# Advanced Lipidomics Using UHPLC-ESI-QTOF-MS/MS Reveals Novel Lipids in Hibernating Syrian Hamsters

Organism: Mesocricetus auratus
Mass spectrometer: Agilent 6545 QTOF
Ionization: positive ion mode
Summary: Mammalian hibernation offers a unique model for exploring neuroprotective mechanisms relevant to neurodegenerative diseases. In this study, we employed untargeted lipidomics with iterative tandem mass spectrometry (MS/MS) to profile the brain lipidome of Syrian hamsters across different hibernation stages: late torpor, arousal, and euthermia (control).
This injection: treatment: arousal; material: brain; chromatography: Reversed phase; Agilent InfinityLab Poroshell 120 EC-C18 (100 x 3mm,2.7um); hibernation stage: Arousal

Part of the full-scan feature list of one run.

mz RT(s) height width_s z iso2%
144.102 52 2.1e3 19 - -
309.227 52 2.0e3 6 1 -
225.016 52 8.7e2 41 - -
337.146 52 7.9e2 58 - -
397.176 52 6.9e2 10 - -
309.149 52 6.7e2 8 - -
415.186 52 5.7e2 6 - -
170.092 52 5.6e2 12 - -
233.151 52 5.4e2 10 - -
433.278 52 5.4e2 8 - -
293.092 53 3.4e3 4 - -
127.039 53 1.9e3 31 - -
161.129 53 1.6e3 22 - -
203.148 53 1.4e3 13 - -
351.147 53 1.1e3 7 - -
222.029 53 1.1e3 10 - -
439.212 53 9.0e2 4 - -
301.218 53 6.5e2 9 - -
391.188 53 6.0e2 4 - -
318.276 54 3.7e3 6 - -
298.178 54 3.4e3 3 - -
440.352 54 6.9e2 20 - -
283.019 55 2.3e3 46 - -
189.134 55 1.1e3 9 - -
307.133 55 1.1e3 5 - -
171.151 55 9.4e2 5 - -
266.151 55 9.0e2 4 - -
207.008 55 5.8e2 17 - -
124.999 55 5.6e2 16 - -
144.927 56 1.9e3 40 - -
410.300 56 8.4e2 7 - -
119.049 56 8.2e2 13 - -
109.101 56 7.9e2 9 - -
383.231 56 6.9e2 7 - -
264.159 56 6.0e2 116 - -
485.358 57 1.9e3 4 - -
342.957 57 5.2e2 17 - -
206.055 58 1.6e3 23 1 -
413.244 58 8.4e2 4 - -
307.170 58 8.2e2 9 - -
